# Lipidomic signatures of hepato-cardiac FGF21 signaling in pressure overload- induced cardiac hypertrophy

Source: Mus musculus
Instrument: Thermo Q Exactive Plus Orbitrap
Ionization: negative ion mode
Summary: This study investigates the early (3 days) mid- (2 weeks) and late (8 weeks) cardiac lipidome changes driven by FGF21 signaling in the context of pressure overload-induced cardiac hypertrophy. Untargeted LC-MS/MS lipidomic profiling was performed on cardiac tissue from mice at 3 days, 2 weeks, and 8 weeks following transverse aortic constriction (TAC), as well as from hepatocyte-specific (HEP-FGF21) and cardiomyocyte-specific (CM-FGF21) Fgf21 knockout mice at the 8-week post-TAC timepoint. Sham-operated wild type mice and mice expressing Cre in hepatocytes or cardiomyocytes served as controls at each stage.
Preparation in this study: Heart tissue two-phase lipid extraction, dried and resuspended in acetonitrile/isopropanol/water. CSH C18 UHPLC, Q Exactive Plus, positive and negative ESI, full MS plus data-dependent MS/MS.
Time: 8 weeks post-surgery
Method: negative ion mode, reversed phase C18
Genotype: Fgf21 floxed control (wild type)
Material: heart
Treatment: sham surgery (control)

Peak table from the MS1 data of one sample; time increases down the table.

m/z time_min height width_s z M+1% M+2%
487.021 6.71 6.6e4 27 - - -
332.999 6.71 6.3e4 8 - - -
747.611 6.71 6.1e4 11 - - -
575.053 6.71 6.0e4 31 - - -
164.894 6.72 3.1e5 13 - - -
708.498 6.72 1.5e5 6 1 31 -
180.988 6.72 1.0e5 29 - - -
166.086 6.72 8.4e4 13 - - -
451.039 6.72 6.2e4 26 - - -
696.498 6.74 1.5e5 7 1 39 -
218.877 6.74 1.1e5 44 - - -
777.549 6.74 9.4e4 11 - - -
447.028 6.74 8.6e4 31 - - -
497.025 6.74 7.5e4 11 - - -
419.033 6.74 7.0e4 41 - - -
403.021 6.74 6.4e4 9 - - -
198.941 6.75 3.2e5 30 - - -
176.887 6.75 8.3e4 33 - - -
212.997 6.75 7.8e4 9 - - -
162.887 6.75 7.4e4 29 - - -
295.001 6.75 6.6e4 28 - - -
265.011 6.75 6.3e4 29 - - -
202.939 6.76 3.4e5 30 - - -
863.591 6.76 1.4e5 9 - - -
533.042 6.76 7.1e4 27 - - -
601.031 6.76 6.8e4 35 - - -
192.988 6.77 7.5e4 46 - - -
194.988 6.77 6.7e4 6 - - -
822.567 6.78 9.5e4 7 - - -
188.997 6.78 8.2e4 33 - - -
818.550 6.79 8.0e4 9 - - -
978.554 6.79 6.9e4 7 - - -
565.012 6.79 5.9e4 26 - - -
948.471 6.80 1.6e5 7 1 56 -
519.027 6.80 7.7e4 26 - - -
230.931 6.80 6.9e4 28 - - -
589.032 6.80 6.0e4 25 - - -
838.434 6.81 3.4e5 6 1 49 -
887.437 6.81 2.3e5 7 1 36 -
845.567 6.81 1.4e5 13 1 59 -
942.555 6.81 1.4e5 10 - - -
977.506 6.81 1.4e5 10 1 65 -
914.389 6.81 1.1e5 5 1 60 100
415.022 6.81 9.6e4 31 - - -
337.030 6.81 8.0e4 17 - - -
333.018 6.81 7.7e4 29 - - -
267.006 6.81 7.6e4 31 - - -
212.997 6.81 7.4e4 4 - - -
918.392 6.81 6.7e4 4 - - -
782.535 6.81 6.7e4 4 - - -
161.884 6.82 3.4e5 4 - - -
768.555 6.82 2.5e5 10 1 38 -
161.888 6.82 8.4e4 21 - - -
854.429 6.82 8.3e4 7 1 68 -
913.390 6.82 8.1e4 4 - - -
172.889 6.82 7.6e4 31 - - -
236.995 6.82 6.2e4 20 - - -
734.514 6.83 9.3e4 9 - - -
886.440 6.83 7.4e4 7 - - -
910.390 6.83 6.8e4 6 - - -
976.507 6.85 9.8e4 10 - - -
943.557 6.85 8.1e4 12 - - -
433.012 6.85 6.4e4 32 - - -
252.990 6.85 5.9e4 14 - - -
200.939 6.86 2.3e5 25 - - -
611.034 6.86 6.7e4 24 - - -
769.545 6.86 6.5e4 12 - - -
629.025 6.86 6.3e4 35 - - -
172.097 6.87 3.6e5 18 - - -
323.014 6.87 9.1e4 31 - - -
226.994 6.87 7.7e4 19 - - -
154.991 6.87 7.4e4 27 - - -
824.546 6.87 7.4e4 18 - - -
511.040 6.87 7.2e4 31 - - -
305.023 6.87 7.0e4 26 - - -
429.037 6.87 6.6e4 27 - - -
455.014 6.87 6.3e4 22 - - -
186.113 6.89 1.5e5 27 - - -
874.561 6.89 1.2e5 11 - - -
403.021 6.89 6.2e4 4 - - -
890.593 6.90 2.3e5 9 1 61 18
178.887 6.90 1.3e5 35 - - -
351.009 6.90 9.9e4 34 - - -
381.020 6.90 7.6e4 8 - - -
904.608 6.90 7.3e4 7 1 63 -
358.998 6.90 6.8e4 16 - - -
269.002 6.90 6.5e4 10 - - -
483.046 6.90 6.0e4 21 - - -
633.037 6.90 6.0e4 16 - - -
158.892 6.91 3.2e5 34 - - -
355.020 6.91 1.2e5 22 - - -
387.027 6.91 1.1e5 25 - - -
214.993 6.91 1.0e5 34 - - -
241.010 6.91 9.8e4 20 - - -
279.172 6.91 9.3e4 8 - - -
515.015 6.91 6.5e4 32 - - -
251.140 6.91 6.2e4 21 - - -
259.001 6.93 1.0e5 21 - - -
483.009 6.93 6.2e4 24 - - -
950.560 6.94 1.1e5 9 1 57 -
904.570 6.94 6.0e4 7 - - -
792.557 6.95 2.2e5 8 1 49 -
776.561 6.95 1.5e5 8 1 42 -
985.512 6.95 1.4e5 9 1 46 -
453.018 6.95 6.0e4 17 - - -
762.601 6.97 2.2e5 21 - - -
369.036 6.97 7.5e4 27 - - -
235.145 6.97 6.3e4 23 - - -
222.999 6.97 6.3e4 28 - - -
156.065 6.97 6.2e4 29 - - -
742.633 6.98 9.2e4 29 - - -
880.444 6.98 9.0e4 8 - - -
936.407 6.98 8.5e4 8 - - -
182.986 6.98 7.1e4 26 - - -
300.992 6.98 7.1e4 11 - - -
497.025 6.98 7.0e4 21 - - -
794.535 6.98 6.9e4 12 - - -
342.856 6.98 6.4e4 22 - - -
194.988 6.98 6.3e4 6 - - -
218.129 6.98 5.9e4 24 - - -
913.454 6.99 3.4e5 8 1 54 19
912.456 6.99 1.6e5 7 - - -
233.004 6.99 9.8e4 43 - - -
219.113 6.99 9.5e4 34 - - -
356.999 6.99 7.7e4 27 - - -
944.408 6.99 7.2e4 13 - - -
943.408 6.99 6.5e4 6 - - -
541.051 6.99 6.4e4 13 - - -
840.577 7.01 3.3e5 9 - - -
221.129 7.01 1.3e5 23 - - -
940.406 7.01 1.1e5 12 - - -
839.620 7.01 1.1e5 24 1 78 -
832.513 7.01 8.5e4 8 1 50 -
555.029 7.01 6.1e4 9 - - -
939.406 7.03 9.9e4 9 - - -
199.850 7.03 9.2e4 10 - - -
178.858 7.04 1.6e5 7 - - -
942.405 7.04 1.3e5 11 - - -
176.858 7.04 8.3e4 8 - - -
235.000 7.04 6.5e4 29 - - -
353.005 7.04 6.1e4 19 - - -
841.580 7.05 1.4e5 9 1 41 -
200.997 7.05 9.6e4 56 - - -
941.406 7.05 8.2e4 9 - - -
159.055 7.05 6.4e4 30 - - -
253.119 7.05 6.3e4 24 - - -
399.010 7.05 6.0e4 25 - - -
938.406 7.05 6.0e4 5 - - -
746.615 7.06 2.3e5 30 - - -
869.567 7.06 6.4e4 6 - - -
431.016 7.08 5.9e4 8 - - -
731.489 7.09 1.2e5 8 - - -
890.465 7.09 1.1e5 8 - - -
736.552 7.09 1.0e5 6 - - -
214.846 7.09 9.1e4 4 - - -
205.877 7.09 8.1e4 6 - - -
856.599 7.09 7.8e4 9 - - -
207.878 7.09 7.5e4 8 - - -
481.333 7.09 6.6e4 9 - - -
691.042 7.09 6.0e4 13 - - -
787.598 7.11 3.2e5 9 1 50 -
178.858 7.11 2.4e5 11 - - -
911.567 7.11 1.7e5 6 1 58 -
176.858 7.11 1.6e5 8 - - -
897.447 7.11 1.0e5 12 - - -
726.646 7.12 1.5e5 38 - - -
892.389 7.12 1.3e5 5 - - -
890.389 7.12 1.1e5 5 1 75 -
242.823 7.12 9.6e4 11 - - -
413.026 7.12 7.4e4 15 - - -
655.061 7.12 7.1e4 11 - - -
1462.028 7.14 3.9e5 7 1 100 50
210.848 7.14 1.7e5 8 - - -
867.596 7.14 8.5e4 5 - - -
197.002 7.14 8.2e4 36 - - -
212.997 7.14 8.2e4 35 - - -
945.416 7.14 7.6e4 4 - - -
599.035 7.14 6.9e4 11 - - -
889.392 7.15 1.0e5 7 - - -
513.019 7.15 1.0e5 14 - - -
313.165 7.15 6.1e4 19 - - -
815.504 7.17 1.2e5 10 - - -
745.844 7.17 9.9e4 7 - - -
894.445 7.18 3.1e5 12 - - -
799.550 7.18 1.7e5 6 - - -
906.550 7.18 1.4e5 6 - - -
747.180 7.18 1.3e5 7 - - -
156.980 7.18 1.2e5 7 - - -
1058.690 7.18 9.2e4 7 - - -
208.848 7.18 8.0e4 9 - - -
381.020 7.18 7.8e4 32 - - -
509.044 7.18 7.6e4 9 - - -
309.175 7.18 6.8e4 32 - - -
327.233 7.20 2.1e5 5 - - -
279.164 7.20 1.1e5 19 - - -
760.529 7.20 9.7e4 7 - - -
297.147 7.20 7.9e4 13 - - -
367.004 7.20 7.3e4 23 - - -
187.097 7.20 6.7e4 49 - - -
814.501 7.23 2.4e5 12 - - -
